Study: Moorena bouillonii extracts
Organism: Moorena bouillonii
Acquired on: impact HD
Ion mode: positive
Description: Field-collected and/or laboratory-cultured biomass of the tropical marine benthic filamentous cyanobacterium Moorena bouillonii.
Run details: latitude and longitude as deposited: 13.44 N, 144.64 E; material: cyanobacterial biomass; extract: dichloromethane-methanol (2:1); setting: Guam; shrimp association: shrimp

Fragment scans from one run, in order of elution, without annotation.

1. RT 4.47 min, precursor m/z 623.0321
Big peaks (over 25%): 477.9851; 540.0033; 558.0147; 623.0317. Mid-size peaks (5 to 25%): 289.9312; 331.9429; 351.9505; 393.9634; 413.9708; 415.9673; 455.9824; 475.9889; 541.0059. Small peaks (up to 5%): 287.9354; 395.9591; 457.9776; 478.9841.

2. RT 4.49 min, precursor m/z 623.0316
Big peaks (over 25%): 477.9851; 540.0039; 558.0153; 623.0318. Mid-size peaks (5 to 25%): 289.9312; 331.9442; 351.9521; 393.9636; 413.9700; 415.9650; 455.9820; 457.9783; 475.9895; 541.0063. Small peaks (up to 5%): 125.9657; 269.9235; 290.9148; 329.9472; 333.9402; 373.9555; 395.9596; 478.9843.

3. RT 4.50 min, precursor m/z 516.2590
Big peaks (over 25%): 362.2967; 444.3022. Mid-size peaks (5 to 25%): 363.3004; 398.2750; 445.3059; 480.2804. Small peaks (up to 5%): 364.3044; 399.2778; 400.2741; 434.2448.

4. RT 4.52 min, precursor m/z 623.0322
Big peaks (over 25%): 477.9854; 540.0037; 558.0152; 623.0323. Mid-size peaks (5 to 25%): 269.9235; 289.9315; 331.9434; 351.9510; 393.9637; 395.9602; 413.9706; 415.9666; 455.9820; 457.9803; 475.9900; 541.0059. Small peaks (up to 5%): 125.9658; 290.9144; 329.9488; 353.9466; 373.9568; 478.9843.

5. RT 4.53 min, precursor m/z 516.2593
Big peaks (over 25%): 362.2970; 444.3031. Mid-size peaks (5 to 25%): 363.3005; 398.2748; 399.2792; 400.2734; 445.3060; 480.2814. Small peaks (up to 5%): 364.3028; 446.3100.

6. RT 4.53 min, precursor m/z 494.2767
Big peaks (over 25%): 362.2968; 390.2930; 398.2747; 426.2711. Mid-size peaks (5 to 25%): 102.0623; 162.0903; 363.3004; 391.2965; 399.2786; 400.2728; 427.2744; 428.2694; 434.2524; 435.2552; 436.2508; 462.2495; 464.2451; 494.2773. Small peaks (up to 5%): 144.0774; 364.3040; 401.2744; 458.2970.

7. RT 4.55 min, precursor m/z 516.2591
Big peaks (over 25%): 362.2971; 398.2752; 444.3030. Mid-size peaks (5 to 25%): 363.3006; 399.2787; 400.2725; 445.3069; 480.2809. Small peaks (up to 5%): 364.3031; 482.2788.

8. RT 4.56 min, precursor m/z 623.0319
Big peaks (over 25%): 477.9858; 540.0042; 558.0154; 623.0314. Mid-size peaks (5 to 25%): 289.9315; 331.9445; 351.9509; 393.9633; 413.9703; 415.9662; 455.9824; 457.9796; 475.9888; 541.0068. Small peaks (up to 5%): 269.9241; 290.9159; 353.9465; 373.9564; 395.9603.

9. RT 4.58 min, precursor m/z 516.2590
Big peaks (over 25%): 362.2969; 398.2753; 400.2730; 444.3033. Mid-size peaks (5 to 25%): 363.3007; 399.2783; 445.3066; 480.2809; 481.2844; 482.2785. Small peaks (up to 5%): 364.3023; 401.2760; 434.2530.

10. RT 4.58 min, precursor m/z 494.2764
Big peaks (over 25%): 362.2971; 398.2751; 400.2726; 426.2713. Mid-size peaks (5 to 25%): 102.0625; 162.0901; 363.3009; 390.2932; 399.2785; 427.2751; 428.2689; 434.2532; 435.2570; 436.2507; 462.2487; 464.2459. Small peaks (up to 5%): 144.0781; 391.2955; 401.2754; 437.2535; 458.2972; 494.2760.

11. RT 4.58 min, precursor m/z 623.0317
Big peaks (over 25%): 477.9851; 540.0037; 558.0148; 623.0319. Mid-size peaks (5 to 25%): 331.9454; 351.9501; 393.9637; 413.9707; 415.9662; 455.9822; 457.9802; 475.9898; 541.0058. Small peaks (up to 5%): 269.9236; 289.9308; 290.9152; 478.9827.

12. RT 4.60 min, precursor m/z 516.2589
Big peaks (over 25%): 362.2969; 398.2751; 399.2787; 400.2729. Mid-size peaks (5 to 25%): 363.3004; 444.3029; 480.2809; 482.2791. Small peaks (up to 5%): 401.2759; 434.2531; 445.3061; 481.2840.

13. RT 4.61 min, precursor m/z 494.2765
Big peaks (over 25%): 398.2750; 399.2783; 400.2726; 426.2707. Mid-size peaks (5 to 25%): 162.0903; 362.2971; 363.3004; 390.2936; 427.2744; 428.2690; 434.2528; 436.2499; 462.2479; 464.2453. Small peaks (up to 5%): 102.0624; 144.0776; 384.2577; 391.2974; 401.2758; 435.2561; 458.2974; 494.2764.

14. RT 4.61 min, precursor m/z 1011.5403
Big peaks (over 25%): 480.2814; 481.2849; 482.2791; 516.2585. Mid-size peaks (5 to 25%): 398.2751; 400.2722; 444.3037; 483.2821; 517.2619; 518.2568; 519.2603. Small peaks (up to 5%): 362.2978; 399.2784; 434.2543; 445.3071; 520.2556.

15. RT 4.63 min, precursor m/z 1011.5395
Big peaks (over 25%): 480.2813; 481.2842; 482.2795; 516.2584. Mid-size peaks (5 to 25%): 398.2751; 399.2783; 400.2735; 444.3033; 483.2821; 517.2617; 518.2563. Small peaks (up to 5%): 362.2974; 434.2536; 445.3059; 519.2584; 520.2544.

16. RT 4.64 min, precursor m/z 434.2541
Big peaks (over 25%): 362.2960; 398.2754; 400.2733. Mid-size peaks (5 to 25%): 167.9713; 363.2987; 396.2056; 397.2054; 398.2026; 399.2800; 401.2708; 434.2527. Small peaks (up to 5%): 114.0988; 135.0904; 143.0670; 338.2986; 360.2247; 366.2942; 399.2010; 418.1566; 431.2729.

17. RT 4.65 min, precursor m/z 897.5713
Big peaks (over 25%): 398.2733; 480.2807; 481.2845; 482.2778; 516.2581. Mid-size peaks (5 to 25%): 399.2778; 400.2749; 402.3281; 444.3050; 483.2827; 517.2628; 518.2549. Small peaks (up to 5%): 362.2983; 401.2754; 403.3266; 519.2602; 520.2541.

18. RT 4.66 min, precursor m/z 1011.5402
Big peaks (over 25%): 480.2813; 481.2841; 482.2799; 516.2586. Mid-size peaks (5 to 25%): 398.2749; 399.2769; 400.2725; 483.2821; 517.2612; 518.2557. Small peaks (up to 5%): 434.2542; 444.3055; 519.2594; 520.2535.

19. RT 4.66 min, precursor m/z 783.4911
Big peaks (over 25%): 495.2892; 496.2947; 569.2952; 637.3923; 709.4126; 783.4903. Mid-size peaks (5 to 25%): 243.0679; 311.2492; 453.2072; 473.3068; 480.2758; 567.3062; 570.3005; 584.3112; 617.3190; 625.3603; 638.3995; 653.3824; 654.3889; 710.4109; 765.4736; 766.4836.

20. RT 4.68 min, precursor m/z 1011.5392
Big peaks (over 25%): 398.2747; 480.2813; 481.2849; 482.2795; 516.2590. Mid-size peaks (5 to 25%): 399.2791; 400.2735; 483.2813; 517.2628; 518.2561. Small peaks (up to 5%): 434.2543; 519.2592; 520.2557.

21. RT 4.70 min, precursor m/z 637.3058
Big peaks (over 25%): 337.0124; 393.0793; 525.1797; 581.2425; 582.2457; 637.3054. Mid-size peaks (5 to 25%): 147.0938; 239.0322; 394.0841; 469.1122; 526.1819; 583.2504. Small peaks (up to 5%): 283.0991; 295.0992; 338.0160; 398.2791; 470.1184; 480.2826; 552.2695.

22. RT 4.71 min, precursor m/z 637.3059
Big peaks (over 25%): 337.0133; 393.0786; 525.1777; 581.2415; 582.2444; 637.3052. Mid-size peaks (5 to 25%): 147.0929; 239.0309; 338.0156; 394.0833; 469.1138; 526.1799; 583.2483. Small peaks (up to 5%): 189.1463; 295.1009; 470.1130.

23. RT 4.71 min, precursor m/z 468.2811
Big peaks (over 25%): 105.0413; 432.3024; 433.3051. Mid-size peaks (5 to 25%): 117.0419; 301.1473; 350.2962; 351.2986; 364.0753; 365.0777; 372.2772; 465.2361. Small peaks (up to 5%): 83.0542; 103.0256; 106.0431; 129.0455; 147.0950; 223.0974; 260.0061; 373.2903; 386.2757; 434.3130; 466.2407.

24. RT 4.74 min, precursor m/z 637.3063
Big peaks (over 25%): 337.0146; 393.0794; 525.1778; 581.2418; 582.2452; 637.3052. Mid-size peaks (5 to 25%): 147.0934; 239.0306; 394.0830; 469.1126; 526.1805; 583.2470. Small peaks (up to 5%): 295.0968; 338.0163; 470.1171; 527.1855.

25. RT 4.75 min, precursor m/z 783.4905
Big peaks (over 25%): 495.2878; 709.4163; 710.4179; 783.4883. Mid-size peaks (5 to 25%): 311.1689; 496.2924; 497.2994; 569.2911; 637.3866; 653.3915; 659.2824; 711.4279; 765.4795. Small peaks (up to 5%): 237.0919; 311.2481; 362.2920; 585.3199; 638.3896; 681.4170; 697.4083; 725.4355; 781.4871.

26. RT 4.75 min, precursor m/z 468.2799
Big peaks (over 25%): 350.2955; 432.3029; 433.3058. Mid-size peaks (5 to 25%): 372.2773; 430.1699. Small peaks (up to 5%): 105.0420; 119.0590; 351.3006; 373.2824; 394.1854; 431.1709; 434.3217.

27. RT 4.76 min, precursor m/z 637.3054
Big peaks (over 25%): 337.0143; 393.0793; 525.1780; 581.2419; 582.2458; 637.3060. Mid-size peaks (5 to 25%): 147.0934; 239.0301; 338.0175; 394.0825; 469.1146; 526.1826; 583.2488. Small peaks (up to 5%): 295.0948; 470.1173.

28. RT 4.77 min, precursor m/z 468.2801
Big peaks (over 25%): 432.3028; 433.3070. Mid-size peaks (5 to 25%): 117.0426; 350.2963; 351.2945; 372.2794; 373.2869; 386.2719. Small peaks (up to 5%): 105.0413; 167.9716; 183.1012; 245.0800; 253.1180; 396.1841; 430.1642; 434.3056; 465.2375; 466.2276.

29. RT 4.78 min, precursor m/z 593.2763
Big peaks (over 25%): 533.2529; 593.2758. Mid-size peaks (5 to 25%): 210.1307; 505.2270; 534.2603; 535.2169; 565.2783; 590.3840; 591.3673. Small peaks (up to 5%): 563.2629; 591.2574.

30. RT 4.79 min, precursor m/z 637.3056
Big peaks (over 25%): 337.0142; 393.0790; 525.1780; 581.2418; 582.2456. Mid-size peaks (5 to 25%): 147.0939; 394.0843; 469.1123; 526.1821; 583.2510; 637.3042. Small peaks (up to 5%): 239.0318; 295.0974; 338.0182; 470.1186; 527.1812.
